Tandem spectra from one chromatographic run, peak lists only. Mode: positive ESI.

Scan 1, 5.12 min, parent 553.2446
m=283.1195 i=22
m=320.8532 i=23
m=334.1759 i=23
m=394.2456 i=17
m=421.1267 i=25
m=433.2665 i=26
m=448.3710 i=18
m=454.6899 i=50
m=455.2929 i=43
m=459.1246 i=26
m=464.5182 i=23
m=468.1351 i=29
m=468.9774 i=27
m=480.8051 i=20
m=493.0540 i=125
m=494.4912 i=72
m=495.1551 i=1000
m=496.2645 i=37
m=506.4667 i=18
m=509.0162 i=27
m=517.3621 i=43
m=521.3132 i=28
m=534.4042 i=64
m=535.3391 i=206
m=536.4301 i=46
m=543.1026 i=23
m=544.1101 i=70
m=544.8429 i=20

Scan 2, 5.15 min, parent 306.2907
m=109.0923 i=57
m=121.0313 i=81
m=123.0197 i=177
m=125.1161 i=759
m=165.0048 i=43
m=169.1901 i=219
m=174.1337 i=77
m=176.1888 i=65
m=179.1840 i=41
m=180.2048 i=42
m=181.0648 i=73
m=181.9607 i=85
m=186.2250 i=112
m=203.2547 i=298
m=207.0956 i=465
m=221.2363 i=270
m=236.2294 i=143
m=238.2750 i=56
m=242.2914 i=212
m=244.0165 i=275
m=245.9675 i=205
m=257.1588 i=119
m=260.2025 i=207
m=274.1968 i=509
m=274.9190 i=48
m=288.2758 i=1000
m=289.3049 i=381
m=289.9652 i=101

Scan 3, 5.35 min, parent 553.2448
m=165.0929 i=51
m=173.0455 i=51
m=268.7118 i=45
m=283.2681 i=55
m=324.8607 i=99
m=383.1739 i=40
m=391.2573 i=40
m=423.3178 i=52
m=433.2495 i=58
m=455.0548 i=55
m=456.3647 i=43
m=459.4474 i=54
m=463.4813 i=44
m=466.3903 i=89
m=469.0460 i=120
m=493.1205 i=525
m=494.1364 i=59
m=495.1712 i=1000
m=496.6890 i=69
m=509.0736 i=62
m=510.7737 i=51
m=517.3469 i=128
m=524.2650 i=41
m=534.4565 i=141
m=535.4583 i=377
m=541.3308 i=40
m=542.0137 i=58
m=546.3472 i=95

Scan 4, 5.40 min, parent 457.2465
m=123.0866 i=111
m=193.2298 i=132
m=239.0510 i=64
m=267.1128 i=102
m=285.1216 i=73
m=309.1617 i=65
m=313.0977 i=85
m=327.1018 i=132
m=343.4226 i=62
m=365.0331 i=65
m=369.1783 i=81
m=370.1361 i=75
m=372.1530 i=276
m=372.9814 i=101
m=374.9744 i=69
m=397.0794 i=471
m=398.2993 i=215
m=399.2880 i=782
m=401.1036 i=104
m=414.8528 i=168
m=421.1191 i=129
m=425.1711 i=101
m=427.5089 i=110
m=429.2650 i=65
m=439.1728 i=1000
m=440.2552 i=159
m=448.2809 i=139
m=449.0047 i=134

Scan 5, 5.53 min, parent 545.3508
m=184.1410 i=301
m=205.0997 i=71
m=323.1706 i=114
m=341.2670 i=96
m=357.1808 i=83
m=377.2878 i=113
m=390.2998 i=79
m=399.2245 i=82
m=415.2208 i=125
m=415.9592 i=90
m=419.2694 i=72
m=430.7344 i=80
m=433.9667 i=121
m=460.2528 i=281
m=469.2997 i=271
m=476.3295 i=123
m=484.3066 i=123
m=485.1435 i=700
m=486.2202 i=366
m=487.2716 i=442
m=499.2708 i=106
m=503.0685 i=74
m=509.1133 i=131
m=526.6833 i=160
m=527.4159 i=1000
m=528.3769 i=95
m=536.7687 i=134
m=545.3466 i=148

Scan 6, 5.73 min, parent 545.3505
m=184.0367 i=681
m=185.0119 i=287
m=186.0929 i=339
m=187.2268 i=54
m=193.0531 i=61
m=218.0207 i=59
m=260.9677 i=83
m=284.9966 i=87
m=311.0731 i=60
m=352.1125 i=66
m=370.4255 i=53
m=383.2214 i=53
m=397.3157 i=99
m=444.1469 i=91
m=460.1655 i=130
m=483.3994 i=128
m=485.0645 i=674
m=486.3887 i=213
m=487.2350 i=198
m=489.0880 i=79
m=492.9578 i=65
m=503.1373 i=204
m=509.1919 i=84
m=512.3023 i=116
m=526.2126 i=829
m=527.3239 i=1000
m=528.2276 i=177
m=536.4481 i=225

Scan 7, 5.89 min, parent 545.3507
m=184.0802 i=221
m=185.0820 i=145
m=209.2479 i=67
m=224.9444 i=45
m=267.0817 i=50
m=305.0076 i=31
m=311.1880 i=51
m=316.9644 i=28
m=355.0964 i=81
m=423.2905 i=42
m=425.1424 i=36
m=447.0953 i=40
m=457.2094 i=49
m=457.9225 i=32
m=460.9265 i=53
m=483.1485 i=185
m=484.1659 i=144
m=485.0758 i=168
m=486.3763 i=44
m=493.9950 i=34
m=500.0898 i=33
m=513.3687 i=45
m=515.1621 i=39
m=524.2455 i=64
m=525.2850 i=54
m=526.2656 i=1000
m=527.3718 i=826
m=528.4371 i=31

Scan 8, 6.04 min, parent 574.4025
m=107.0031 i=40
m=142.0191 i=48
m=194.2374 i=41
m=272.8118 i=49
m=319.1109 i=78
m=337.7788 i=42
m=375.1725 i=1000
m=431.2355 i=719
m=487.2970 i=217
m=545.3551 i=56

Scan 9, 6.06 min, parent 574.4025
m=195.1258 i=53
m=375.2374 i=44
m=392.2600 i=29
m=431.2516 i=207
m=452.4875 i=27
m=459.4698 i=36
m=481.2219 i=30
m=486.4545 i=74
m=487.2128 i=1000
m=488.1837 i=40
m=489.2153 i=71
m=490.2368 i=37
m=500.3524 i=33
m=501.7521 i=35
m=511.4996 i=37
m=514.0350 i=54
m=514.8425 i=46
m=516.4112 i=54
m=529.1263 i=35
m=530.1942 i=39
m=533.3903 i=29
m=538.6181 i=57
m=539.3781 i=62
m=555.5872 i=76
m=556.3164 i=183
m=557.3853 i=159
m=559.8722 i=35
m=565.3459 i=28

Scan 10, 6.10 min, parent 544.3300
m=124.9779 i=12
m=184.0501 i=166
m=185.0398 i=66
m=185.9386 i=42
m=387.1554 i=18
m=459.1321 i=27
m=467.0968 i=12
m=481.1418 i=16
m=483.0733 i=350
m=484.1128 i=54
m=485.0618 i=72
m=486.1765 i=11
m=486.9529 i=11
m=507.2856 i=13
m=508.0900 i=14
m=509.2325 i=18
m=512.4274 i=10
m=524.3401 i=70
m=525.3787 i=83
m=526.2612 i=1000
m=527.2396 i=135
m=528.5561 i=19
m=534.8560 i=15
m=535.8254 i=23

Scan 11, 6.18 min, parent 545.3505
m=132.1683 i=111
m=168.1944 i=100
m=184.0774 i=1000
m=185.1028 i=76
m=199.1457 i=156
m=221.1140 i=136
m=222.9122 i=82
m=259.2127 i=96
m=267.3046 i=102
m=328.1917 i=74
m=341.2568 i=131
m=343.0549 i=79
m=415.2484 i=376
m=425.2960 i=114
m=446.7204 i=80
m=458.8154 i=200
m=483.2135 i=238
m=484.2093 i=565
m=485.0998 i=357
m=486.2051 i=93
m=487.5028 i=168
m=488.1816 i=92
m=502.9488 i=108
m=509.5067 i=207
m=524.4482 i=71
m=526.3448 i=565
m=527.4014 i=571
m=528.6129 i=579

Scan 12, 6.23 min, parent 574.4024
m=161.8472 i=34
m=189.8489 i=36
m=266.9873 i=31
m=319.1054 i=48
m=334.2453 i=30
m=355.0027 i=34
m=355.0165 i=31
m=375.1724 i=1000
m=431.2342 i=662
m=487.2972 i=188
m=519.5084 i=34
m=560.4063 i=33

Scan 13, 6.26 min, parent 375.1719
m=263.0471 i=443
m=319.1097 i=1000
m=375.1724 i=606

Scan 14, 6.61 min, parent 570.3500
m=104.1069 i=237
m=105.1101 i=64
m=124.9995 i=15
m=167.9794 i=27
m=184.0735 i=1000
m=185.0771 i=176
m=186.0778 i=85
m=509.2040 i=96
m=551.3344 i=43
m=552.3363 i=42
m=570.3451 i=47

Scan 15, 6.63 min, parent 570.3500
m=124.9410 i=12
m=184.0391 i=601
m=185.0588 i=62
m=186.0226 i=25
m=227.1138 i=16
m=371.2188 i=98
m=509.2463 i=76
m=510.2323 i=16
m=511.2773 i=12
m=512.3646 i=14
m=518.5880 i=26
m=519.2335 i=12
m=550.4519 i=27
m=551.3427 i=886
m=552.3362 i=1000
m=553.3683 i=144

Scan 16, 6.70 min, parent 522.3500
m=104.1068 i=182
m=105.1100 i=69
m=124.9995 i=14
m=184.0734 i=1000
m=185.0771 i=378
m=186.0777 i=267
m=339.2792 i=11
m=458.4064 i=12
m=504.3363 i=43
m=522.3436 i=80

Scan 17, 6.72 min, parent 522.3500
m=124.8481 i=12
m=184.0231 i=496
m=185.0138 i=214
m=186.0197 i=144
m=485.2978 i=15
m=486.3849 i=12
m=502.3192 i=36
m=503.3097 i=262
m=504.2950 i=1000
m=505.1729 i=10

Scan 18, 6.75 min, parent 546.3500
m=104.1068 i=334
m=105.1100 i=114
m=106.1107 i=13
m=124.9999 i=16
m=167.9792 i=30
m=184.0734 i=1000
m=185.0770 i=360
m=186.0776 i=227
m=210.2117 i=10
m=259.1139 i=14
m=292.9944 i=13
m=341.0324 i=11
m=468.6579 i=11
m=485.2053 i=35
m=503.2095 i=15
m=528.3342 i=76
m=546.3454 i=179

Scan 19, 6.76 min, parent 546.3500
m=184.0194 i=331
m=185.0274 i=110
m=186.0216 i=41
m=485.2660 i=14
m=526.3441 i=33
m=527.3282 i=1000
m=528.2999 i=715
m=529.3134 i=116

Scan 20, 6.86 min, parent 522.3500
m=104.1069 i=435
m=105.1102 i=131
m=106.1104 i=11
m=124.9996 i=14
m=184.0736 i=1000
m=185.0772 i=336
m=186.0779 i=224
m=259.1137 i=11
m=339.2809 i=20
m=445.2624 i=10
m=503.3329 i=24
m=504.3357 i=98
m=522.3457 i=229

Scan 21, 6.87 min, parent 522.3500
m=184.0134 i=318
m=185.0201 i=127
m=186.0396 i=57
m=502.3275 i=43
m=503.3204 i=549
m=504.3146 i=1000

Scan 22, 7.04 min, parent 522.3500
m=104.1069 i=377
m=105.1102 i=113
m=106.1101 i=19
m=107.0868 i=11
m=125.0010 i=11
m=129.9498 i=10
m=167.9798 i=231
m=184.0735 i=1000
m=185.0772 i=396
m=185.9921 i=17
m=186.0778 i=239
m=194.1703 i=10
m=259.1115 i=14
m=274.1918 i=10
m=339.2787 i=11
m=345.2773 i=13
m=457.4076 i=37
m=458.4061 i=59
m=461.2044 i=897
m=467.3881 i=19
m=468.3951 i=25
m=479.2163 i=51
m=485.3993 i=34
m=486.4013 i=41
m=503.4133 i=16
m=504.3361 i=82
m=504.4131 i=21
m=522.3459 i=244

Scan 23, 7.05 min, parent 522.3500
m=167.8811 i=11
m=184.0098 i=201
m=184.9787 i=96
m=185.9929 i=47
m=457.4688 i=29
m=458.4254 i=19
m=461.1602 i=389
m=463.0802 i=10
m=467.3191 i=22
m=468.4089 i=16
m=485.4085 i=44
m=486.3896 i=47
m=502.2548 i=31
m=503.3173 i=163
m=504.2851 i=1000
m=505.2504 i=13

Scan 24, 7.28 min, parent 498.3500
m=104.1069 i=50
m=105.1101 i=16
m=184.0736 i=1000
m=185.0772 i=413
m=186.0780 i=343
m=315.2823 i=11
m=480.3346 i=40
m=498.3458 i=24

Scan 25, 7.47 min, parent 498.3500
m=104.1069 i=407
m=105.1102 i=134
m=106.1105 i=12
m=184.0735 i=1000
m=185.0771 i=360
m=186.0778 i=203
m=258.1109 i=11
m=259.1144 i=11
m=314.2776 i=22
m=315.2810 i=17
m=479.3321 i=45
m=480.3349 i=76
m=498.3461 i=201

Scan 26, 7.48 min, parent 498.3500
m=104.0293 i=75
m=105.0321 i=26
m=183.9708 i=287
m=184.9798 i=93
m=185.9908 i=14
m=479.2570 i=1000
m=480.2151 i=244

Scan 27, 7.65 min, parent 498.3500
m=104.1069 i=418
m=105.1101 i=132
m=106.1106 i=15
m=125.0000 i=24
m=184.0735 i=1000
m=185.0771 i=397
m=186.0778 i=242
m=258.1100 i=11
m=314.2782 i=14
m=315.2805 i=26
m=479.3318 i=19
m=480.3355 i=76
m=498.3463 i=141

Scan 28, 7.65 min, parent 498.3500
m=104.0372 i=101
m=105.0249 i=34
m=184.0325 i=395
m=185.0105 i=131
m=186.0160 i=59
m=478.3486 i=42
m=479.3103 i=1000
m=480.3003 i=767

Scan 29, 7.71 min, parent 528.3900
m=183.9732 i=213
m=469.2547 i=23
m=498.8101 i=16
m=509.7741 i=33
m=510.4015 i=260
m=511.3977 i=1000

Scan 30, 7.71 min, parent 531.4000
m=104.1069 i=505
m=105.1102 i=149
m=106.1102 i=11
m=184.0735 i=1000
m=185.0771 i=394
m=186.0778 i=249
m=348.3409 i=10
m=511.3880 i=13
m=512.3938 i=22
m=513.3954 i=167
m=531.4052 i=842

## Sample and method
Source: Homo sapiens
Mass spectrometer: LTQ Velos ETD
Sample: method: LC-MS/MS lipidomics positive mode; clinical group: undiagnosed disease network participant (proband or relative); material: blood plasma
Dataset: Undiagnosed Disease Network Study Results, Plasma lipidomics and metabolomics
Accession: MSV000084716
